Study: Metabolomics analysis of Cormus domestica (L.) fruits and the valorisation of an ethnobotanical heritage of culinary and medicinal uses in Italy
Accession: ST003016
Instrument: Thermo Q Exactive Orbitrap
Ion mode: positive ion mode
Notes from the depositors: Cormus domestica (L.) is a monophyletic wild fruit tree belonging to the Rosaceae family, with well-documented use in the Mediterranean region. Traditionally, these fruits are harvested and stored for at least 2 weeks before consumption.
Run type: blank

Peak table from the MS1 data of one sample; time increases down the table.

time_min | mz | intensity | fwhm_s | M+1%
8.34 | 315.120 | 4.5e5 | 3 | -
8.34 | 307.188 | 3.5e5 | 28 | -
8.34 | 127.075 | 3.2e5 | 6 | -
8.34 | 159.990 | 2.7e5 | 137 | -
8.35 | 305.149 | 4.6e5 | 3 | -
8.35 | 149.018 | 3.2e5 | 14 | -
8.36 | 567.241 | 2.9e5 | 2 | -
8.36 | 145.049 | 2.3e6 | 5 | -
8.36 | 250.118 | 8.0e5 | 3 | -
8.36 | 292.043 | 3.2e5 | 3 | -
8.37 | 309.167 | 3.7e5 | 20 | -
8.37 | 293.151 | 5.0e5 | 3 | -
8.37 | 115.039 | 4.5e5 | 6 | -
8.38 | 311.184 | 3.6e5 | 4 | -
8.38 | 333.167 | 3.0e5 | 3 | -
8.38 | 152.951 | 3.4e5 | 233 | -
8.38 | 271.168 | 3.1e5 | 7 | -
8.40 | 137.096 | 6.2e5 | 6 | -
8.40 | 127.075 | 2.9e5 | 8 | -
8.40 | 244.227 | 1.3e6 | 3 | -
8.40 | 187.133 | 1.2e6 | 4 | -
8.40 | 137.132 | 5.0e5 | 11 | -
8.40 | 151.148 | 4.5e5 | 4 | -
8.40 | 119.085 | 3.4e5 | 14 | -
8.41 | 109.101 | 1.3e6 | 4 | -
8.41 | 191.179 | 7.7e5 | 3 | -
8.41 | 265.156 | 6.0e5 | 3 | -
8.41 | 271.130 | 3.6e5 | 3 | -
8.41 | 186.149 | 3.5e5 | 4 | -
8.41 | 201.148 | 1.3e6 | 4 | -
8.41 | 272.258 | 6.6e5 | 3 | -
8.41 | 258.243 | 3.0e5 | 2 | -
8.41 | 119.982 | 2.7e5 | 64 | -
8.42 | 317.136 | 5.8e5 | 3 | -
8.42 | 237.185 | 4.2e5 | 8 | -
8.44 | 245.175 | 4.8e5 | 3 | -
8.45 | 170.096 | 8.1e5 | 6 | -
8.45 | 116.990 | 2.8e5 | 2 | -
8.45 | 153.127 | 8.7e5 | 4 | -
8.45 | 149.023 | 4.1e5 | 7 | -
8.45 | 257.151 | 3.9e5 | 5 | -
8.45 | 149.132 | 3.4e5 | 7 | -
8.45 | 135.117 | 3.1e5 | 13 | -
8.47 | 227.164 | 2.5e6 | 3 | 13
8.47 | 209.154 | 1.1e6 | 3 | -
8.47 | 505.334 | 7.6e5 | 6 | -
8.47 | 276.049 | 3.4e5 | 3 | -
8.47 | 265.120 | 2.9e5 | 3 | -
8.47 | 343.209 | 1.5e6 | 3 | 16
8.48 | 500.379 | 3.1e5 | 5 | -
8.48 | 249.110 | 1.1e6 | 3 | -
8.49 | 257.115 | 2.9e5 | 3 | -
8.49 | 145.049 | 2.2e6 | 4 | -
8.49 | 243.195 | 2.7e5 | 5 | -
8.50 | 339.154 | 2.9e5 | 2 | -
8.50 | 165.055 | 3.4e5 | 2 | -
8.51 | 277.180 | 1.1e6 | 3 | 16
8.51 | 231.159 | 7.9e5 | 3 | -
8.51 | 165.988 | 4.7e5 | 164 | -
8.51 | 275.123 | 4.7e5 | 3 | -
8.51 | 273.182 | 3.1e5 | 3 | -
8.51 | 115.039 | 4.6e5 | 5 | -
8.51 | 279.099 | 4.0e5 | 2 | -
8.51 | 219.135 | 3.5e5 | 4 | -
8.52 | 197.154 | 5.1e5 | 5 | -
8.54 | 226.180 | 3.0e5 | 3 | -
8.54 | 269.172 | 7.5e5 | 5 | -
8.54 | 291.193 | 7.4e5 | 10 | -
8.54 | 231.135 | 4.2e5 | 3 | -
8.54 | 248.162 | 3.4e5 | 3 | -
8.55 | 145.049 | 2.2e6 | 3 | -
8.55 | 383.200 | 8.7e5 | 3 | 23
8.55 | 311.219 | 7.5e5 | 4 | -
8.55 | 259.167 | 6.2e5 | 7 | -
8.55 | 306.264 | 1.3e6 | 3 | 19
8.55 | 227.161 | 1.1e6 | 3 | 12
8.55 | 116.983 | 1.0e6 | 2 | -
8.55 | 143.034 | 5.3e5 | 8 | -
8.55 | 116.991 | 2.8e5 | 3 | -
8.55 | 307.224 | 2.7e5 | 4 | -
8.57 | 167.070 | 1.3e6 | 3 | -
8.57 | 263.162 | 1.2e6 | 4 | 17
8.57 | 205.119 | 3.1e5 | 2 | -
8.58 | 145.049 | 2.1e6 | 3 | -
8.58 | 116.990 | 2.9e5 | 11 | -
8.59 | 333.167 | 4.2e5 | 3 | -
8.59 | 258.279 | 8.3e5 | 3 | -
8.59 | 115.039 | 4.4e5 | 6 | -
8.59 | 167.049 | 2.9e5 | 220 | -
8.60 | 319.175 | 9.8e5 | 3 | -
8.60 | 259.130 | 6.9e5 | 3 | -
8.60 | 357.131 | 4.2e5 | 2 | -
8.60 | 186.185 | 3.3e5 | 4 | -
8.60 | 336.201 | 3.2e5 | 3 | -
8.60 | 303.193 | 2.9e5 | 3 | -
8.60 | 143.034 | 4.6e5 | 8 | -
8.60 | 149.034 | 2.9e5 | 41 | -
8.61 | 145.049 | 2.2e6 | 6 | -
8.62 | 275.162 | 1.7e6 | 4 | 18
8.63 | 308.185 | 1.1e6 | 3 | 19
8.63 | 253.180 | 9.7e5 | 4 | -
8.63 | 330.167 | 8.7e5 | 3 | -
8.63 | 149.060 | 2.7e5 | 7 | -
8.63 | 207.174 | 2.9e5 | 8 | -
8.64 | 337.104 | 7.3e5 | 3 | -
8.64 | 211.169 | 2.7e5 | 5 | -
8.64 | 269.115 | 2.8e5 | 2 | -
8.65 | 231.159 | 2.3e6 | 3 | 12
8.65 | 247.167 | 8.5e5 | 3 | -
8.65 | 299.183 | 6.9e5 | 4 | -
8.65 | 221.151 | 4.2e5 | 5 | -
8.65 | 311.183 | 6.3e5 | 4 | -
8.65 | 248.186 | 3.9e5 | 3 | -
8.65 | 274.274 | 3.8e5 | 3 | -
8.66 | 129.127 | 2.5e6 | 3 | 10
8.66 | 255.135 | 7.7e5 | 4 | -
8.66 | 333.158 | 3.0e5 | 3 | -
8.66 | 455.334 | 3.0e5 | 1 | -
8.66 | 127.075 | 2.8e5 | 8 | -
8.67 | 319.151 | 6.7e5 | 3 | -
8.67 | 301.132 | 6.4e5 | 4 | -
8.67 | 115.039 | 4.3e5 | 3 | -
8.67 | 307.150 | 3.8e5 | 4 | -
8.67 | 327.216 | 3.1e5 | 3 | -
8.67 | 344.243 | 2.9e5 | 2 | -
8.67 | 349.198 | 1.2e6 | 3 | 17
8.67 | 317.105 | 3.6e5 | 3 | -
8.67 | 241.107 | 3.3e5 | 3 | -
8.68 | 267.157 | 1.1e6 | 3 | 17
8.68 | 325.099 | 3.1e5 | 3 | -
8.68 | 273.206 | 3.1e5 | 3 | -
8.69 | 217.180 | 9.4e5 | 4 | -
8.69 | 251.198 | 7.9e5 | 4 | -
8.70 | 362.326 | 3.4e5 | 3 | -
8.70 | 281.151 | 4.4e5 | 3 | -
8.70 | 229.180 | 3.0e5 | 7 | -
8.71 | 162.991 | 1.3e6 | 155 | -
8.71 | 251.161 | 8.3e5 | 10 | -
8.71 | 115.039 | 4.3e5 | 6 | -
8.72 | 172.169 | 1.1e6 | 3 | -
8.72 | 305.172 | 6.0e5 | 3 | -
8.72 | 269.209 | 4.7e5 | 8 | -
8.72 | 194.151 | 4.6e5 | 3 | -
8.72 | 434.247 | 3.4e5 | 3 | -
8.73 | 273.110 | 1.2e6 | 3 | -
8.73 | 190.039 | 2.8e5 | 62 | -
8.74 | 143.034 | 4.5e5 | 5 | -
8.74 | 116.990 | 3.0e5 | 4 | -
8.75 | 228.196 | 3.7e5 | 3 | -
8.75 | 127.075 | 2.7e5 | 5 | -
8.76 | 406.352 | 2.9e5 | 5 | -
8.77 | 329.230 | 6.7e5 | 4 | -
8.77 | 201.196 | 4.9e5 | 3 | -
8.77 | 149.018 | 3.6e5 | 15 | -
8.77 | 450.379 | 2.9e5 | 4 | -
8.78 | 145.049 | 2.3e6 | 12 | 6
8.78 | 172.988 | 6.2e5 | 33 | -
8.78 | 323.162 | 5.3e5 | 4 | -
8.79 | 197.154 | 8.2e5 | 3 | -
8.79 | 219.135 | 4.0e5 | 3 | -
8.79 | 315.156 | 4.0e5 | 3 | -
8.79 | 313.198 | 3.4e5 | 5 | -
8.81 | 285.290 | 3.9e5 | 3 | -
8.82 | 233.151 | 8.0e5 | 4 | -
8.82 | 211.169 | 6.3e5 | 7 | -
8.82 | 115.039 | 4.2e5 | 8 | -
8.83 | 149.018 | 3.3e5 | 5 | -
8.84 | 207.135 | 1.1e6 | 3 | -
8.84 | 186.221 | 5.6e5 | 4 | -
8.84 | 185.153 | 4.2e5 | 4 | -
8.84 | 167.143 | 3.5e5 | 4 | -
8.84 | 323.267 | 3.2e5 | 3 | -
8.85 | 321.167 | 4.3e5 | 3 | -
8.85 | 127.075 | 2.8e5 | 2 | -
8.85 | 301.285 | 1.7e6 | 3 | 17
8.85 | 362.326 | 4.6e5 | 3 | -
8.85 | 200.201 | 3.5e5 | 3 | -
8.86 | 203.179 | 5.3e5 | 3 | -
8.86 | 221.190 | 5.8e5 | 3 | -
8.86 | 143.034 | 4.4e5 | 8 | -
8.87 | 243.135 | 5.4e5 | 8 | -
8.87 | 670.374 | 3.9e5 | 4 | -
8.87 | 116.981 | 3.6e5 | 22 | -
8.87 | 199.094 | 2.8e5 | 44 | -
8.88 | 312.193 | 3.1e5 | 3 | -
8.88 | 127.075 | 2.7e5 | 2 | -
8.88 | 228.196 | 1.3e6 | 3 | 15
8.88 | 208.167 | 8.4e5 | 3 | -
8.89 | 186.185 | 1.7e6 | 3 | 14
8.89 | 406.352 | 3.2e5 | 3 | -
8.89 | 169.086 | 2.9e5 | 5 | -
8.90 | 241.177 | 1.7e6 | 3 | 15
8.90 | 256.263 | 6.1e5 | 4 | -
8.90 | 149.018 | 3.4e5 | 4 | -
8.90 | 236.222 | 2.6e5 | 2 | -
8.91 | 219.195 | 9.6e5 | 3 | -
8.91 | 127.075 | 2.9e5 | 2 | -
8.91 | 145.049 | 2.1e6 | 7 | -
8.92 | 247.167 | 1.2e6 | 3 | -
8.92 | 367.245 | 7.9e5 | 8 | -
